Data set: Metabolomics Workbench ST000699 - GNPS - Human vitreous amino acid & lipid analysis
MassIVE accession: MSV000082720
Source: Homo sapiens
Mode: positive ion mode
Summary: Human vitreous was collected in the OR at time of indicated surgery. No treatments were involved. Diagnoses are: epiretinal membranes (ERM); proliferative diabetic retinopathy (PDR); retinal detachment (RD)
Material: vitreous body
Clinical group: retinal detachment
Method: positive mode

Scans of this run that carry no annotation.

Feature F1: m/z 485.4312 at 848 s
m/z:59.063; rel:38
m/z:88.113; rel:12
m/z:102.129; rel:2
m/z:128.952; rel:3
m/z:266.984; rel:19
m/z:266.998; rel:4
m/z:338.946; rel:13
m/z:380.988; rel:11
m/z:424.977; rel:33
m/z:485.431; rel:100

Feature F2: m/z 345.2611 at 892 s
m/z:57.072; rel:1
m/z:59.064; rel:2
m/z:104.992; rel:26
m/z:127.110; rel:2
m/z:133.091; rel:1
m/z:138.968; rel:8
m/z:165.004; rel:4
m/z:180.979; rel:10
m/z:181.014; rel:33
m/z:196.963; rel:4
m/z:198.990; rel:2
m/z:199.024; rel:29
m/z:201.149; rel:6
m/z:216.031; rel:2
m/z:220.970; rel:3
m/z:225.009; rel:4
m/z:234.041; rel:2
m/z:240.968; rel:3
m/z:241.069; rel:5
m/z:243.019; rel:2
m/z:258.278; rel:3
m/z:262.981; rel:100
m/z:263.026; rel:3
m/z:285.053; rel:2
m/z:327.254; rel:16
m/z:328.081; rel:48
m/z:328.205; rel:6
m/z:328.227; rel:1

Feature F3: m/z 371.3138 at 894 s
m/z:59.063; rel:28
m/z:88.112; rel:7
m/z:101.060; rel:5
m/z:102.126; rel:4
m/z:104.993; rel:5
m/z:129.054; rel:17
m/z:147.067; rel:5
m/z:164.955; rel:3
m/z:166.951; rel:32
m/z:180.973; rel:3
m/z:184.962; rel:15
m/z:194.958; rel:12
m/z:206.989; rel:5
m/z:259.190; rel:5
m/z:266.967; rel:3
m/z:266.989; rel:9
m/z:267.027; rel:6
m/z:268.976; rel:100
m/z:269.005; rel:6
m/z:269.961; rel:5
m/z:288.938; rel:4
m/z:311.018; rel:5
m/z:329.136; rel:5
m/z:347.912; rel:3
m/z:354.204; rel:6
m/z:354.340; rel:3
m/z:354.373; rel:8
m/z:371.317; rel:32

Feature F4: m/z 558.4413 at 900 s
m/z:59.064; rel:23
m/z:60.065; rel:4
m/z:88.112; rel:100
m/z:95.086; rel:3
m/z:102.125; rel:3
m/z:123.116; rel:4
m/z:155.139; rel:4
m/z:168.123; rel:4
m/z:271.197; rel:4
m/z:299.216; rel:3
m/z:327.251; rel:8
m/z:341.258; rel:5
m/z:355.282; rel:45
m/z:369.217; rel:3
m/z:369.263; rel:32
m/z:369.297; rel:21
m/z:369.351; rel:5
m/z:383.317; rel:33
m/z:383.341; rel:4
m/z:397.296; rel:27
m/z:397.328; rel:21
m/z:453.955; rel:5
m/z:475.014; rel:10
m/z:476.186; rel:6
m/z:498.009; rel:4
m/z:498.236; rel:12
m/z:523.471; rel:7
m/z:541.397; rel:9

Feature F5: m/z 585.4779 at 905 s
m/z:59.063; rel:26
m/z:413.278; rel:3
m/z:417.187; rel:2
m/z:420.971; rel:3
m/z:499.185; rel:1
m/z:499.204; rel:1
m/z:508.332; rel:2
m/z:568.458; rel:4
m/z:585.480; rel:100

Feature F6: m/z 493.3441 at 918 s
m/z:60.083; rel:2
m/z:102.128; rel:100
m/z:103.131; rel:25
m/z:327.252; rel:6
m/z:349.233; rel:5
m/z:493.349; rel:82

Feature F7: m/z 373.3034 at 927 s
m/z:59.062; rel:6
m/z:88.115; rel:10
m/z:98.977; rel:7
m/z:135.117; rel:6
m/z:183.081; rel:9
m/z:186.965; rel:7
m/z:201.151; rel:6
m/z:229.180; rel:11
m/z:245.224; rel:8
m/z:247.242; rel:8
m/z:252.915; rel:6
m/z:253.101; rel:5
m/z:263.238; rel:13
m/z:268.975; rel:17
m/z:271.940; rel:100
m/z:287.001; rel:12
m/z:289.952; rel:36
m/z:290.942; rel:6
m/z:294.868; rel:8
m/z:312.969; rel:11
m/z:312.993; rel:8
m/z:313.029; rel:8
m/z:316.962; rel:6
m/z:329.035; rel:6
m/z:331.996; rel:16
m/z:355.282; rel:70
m/z:356.106; rel:14
m/z:356.254; rel:9

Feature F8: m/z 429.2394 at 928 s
m/z:80.949; rel:3
m/z:88.112; rel:8
m/z:102.128; rel:9
m/z:220.887; rel:3
m/z:265.070; rel:5
m/z:280.960; rel:7
m/z:295.190; rel:4
m/z:297.024; rel:3
m/z:298.966; rel:4
m/z:302.969; rel:5
m/z:303.023; rel:7
m/z:308.958; rel:5
m/z:309.052; rel:4
m/z:324.927; rel:4
m/z:325.038; rel:6
m/z:327.055; rel:11
m/z:344.001; rel:3
m/z:366.947; rel:6
m/z:366.974; rel:4
m/z:368.942; rel:4
m/z:368.973; rel:9
m/z:368.986; rel:5
m/z:369.048; rel:3
m/z:369.124; rel:4
m/z:371.168; rel:7
m/z:383.332; rel:10
m/z:385.004; rel:4
m/z:429.240; rel:100

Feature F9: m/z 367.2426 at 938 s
m/z:62.984; rel:1
m/z:80.947; rel:1
m/z:88.113; rel:13
m/z:89.116; rel:4
m/z:104.993; rel:2
m/z:105.029; rel:1
m/z:178.962; rel:1
m/z:180.980; rel:1
m/z:199.030; rel:1
m/z:201.047; rel:1
m/z:202.050; rel:2
m/z:220.970; rel:18
m/z:262.982; rel:2
m/z:263.018; rel:28
m/z:265.988; rel:1
m/z:265.996; rel:1
m/z:279.093; rel:6
m/z:280.097; rel:25
m/z:280.930; rel:1
m/z:281.025; rel:2
m/z:306.909; rel:1
m/z:306.947; rel:1
m/z:306.967; rel:1
m/z:307.006; rel:3
m/z:322.975; rel:2
m/z:332.260; rel:1
m/z:367.245; rel:100

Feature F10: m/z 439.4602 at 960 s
m/z:88.113; rel:100
m/z:102.130; rel:8
m/z:214.957; rel:13
m/z:227.024; rel:1
m/z:239.154; rel:1
m/z:256.957; rel:3
m/z:259.938; rel:1
m/z:318.990; rel:12
m/z:335.032; rel:5
m/z:352.355; rel:4
m/z:398.294; rel:7
m/z:422.356; rel:10
m/z:439.465; rel:37

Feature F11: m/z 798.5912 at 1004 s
m/z:113.133; rel:2
m/z:149.023; rel:19
m/z:167.034; rel:8
m/z:261.147; rel:4
m/z:279.159; rel:9
m/z:391.284; rel:100
m/z:408.311; rel:3
m/z:738.428; rel:3
m/z:798.579; rel:14

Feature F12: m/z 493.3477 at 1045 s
m/z:60.083; rel:2
m/z:102.128; rel:100
m/z:103.132; rel:27
m/z:327.253; rel:6
m/z:349.236; rel:5
m/z:493.349; rel:80

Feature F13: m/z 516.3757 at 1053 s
m/z:57.073; rel:2
m/z:127.112; rel:7
m/z:155.143; rel:4
m/z:327.253; rel:58
m/z:355.284; rel:100
m/z:383.315; rel:1

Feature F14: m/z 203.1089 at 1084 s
m/z:82.999; rel:58
m/z:95.061; rel:15
m/z:96.069; rel:15
m/z:101.009; rel:100
m/z:101.972; rel:8
m/z:102.008; rel:8
m/z:102.970; rel:8
m/z:109.078; rel:12
m/z:111.005; rel:6
m/z:119.019; rel:22
m/z:123.060; rel:6
m/z:125.027; rel:7
m/z:125.070; rel:43
m/z:137.068; rel:8
m/z:139.087; rel:10
m/z:143.017; rel:19
m/z:143.056; rel:34
m/z:143.997; rel:6
m/z:155.082; rel:32
m/z:161.030; rel:11
m/z:161.065; rel:21
m/z:161.096; rel:7
m/z:162.006; rel:9
m/z:167.081; rel:59
m/z:173.109; rel:6
m/z:185.091; rel:42
m/z:186.119; rel:6
m/z:188.119; rel:7

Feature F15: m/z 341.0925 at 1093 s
m/z:91.056; rel:1
m/z:98.974; rel:2
m/z:98.980; rel:3
m/z:112.926; rel:2
m/z:152.061; rel:8
m/z:158.998; rel:9
m/z:165.078; rel:3
m/z:167.085; rel:11
m/z:172.944; rel:4
m/z:194.924; rel:1
m/z:214.952; rel:18
m/z:221.013; rel:3
m/z:228.095; rel:11
m/z:229.034; rel:6
m/z:232.962; rel:7
m/z:236.935; rel:9
m/z:246.887; rel:4
m/z:258.964; rel:6
m/z:260.952; rel:4
m/z:276.962; rel:4
m/z:278.980; rel:5
m/z:280.930; rel:5
m/z:296.953; rel:10
m/z:296.966; rel:4
m/z:322.986; rel:5
m/z:323.003; rel:1
m/z:341.096; rel:100

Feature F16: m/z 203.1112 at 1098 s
m/z:82.998; rel:60
m/z:84.003; rel:6
m/z:95.060; rel:30
m/z:96.067; rel:12
m/z:101.009; rel:100
m/z:101.984; rel:13
m/z:102.012; rel:10
m/z:102.967; rel:3
m/z:109.079; rel:8
m/z:119.019; rel:31
m/z:120.023; rel:4
m/z:120.945; rel:5
m/z:123.080; rel:5
m/z:125.022; rel:12
m/z:125.071; rel:44
m/z:143.018; rel:24
m/z:143.034; rel:6
m/z:143.055; rel:49
m/z:143.997; rel:11
m/z:155.081; rel:24
m/z:161.024; rel:10
m/z:161.043; rel:4
m/z:161.061; rel:25
m/z:161.974; rel:10
m/z:161.994; rel:12
m/z:167.080; rel:43
m/z:173.106; rel:15
m/z:185.091; rel:49

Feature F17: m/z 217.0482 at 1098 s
m/z:54.988; rel:4
m/z:56.967; rel:2
m/z:56.976; rel:1
m/z:71.953; rel:2
m/z:97.994; rel:3
m/z:98.976; rel:100
m/z:98.997; rel:3
m/z:111.042; rel:1
m/z:114.919; rel:4
m/z:115.962; rel:2
m/z:116.985; rel:4
m/z:127.075; rel:1
m/z:132.936; rel:2
m/z:133.972; rel:3
m/z:155.066; rel:4
m/z:157.015; rel:11
m/z:158.012; rel:60
m/z:158.998; rel:2
m/z:175.023; rel:2
m/z:175.981; rel:2
m/z:176.001; rel:2
m/z:176.030; rel:4
m/z:180.981; rel:5
m/z:193.992; rel:1
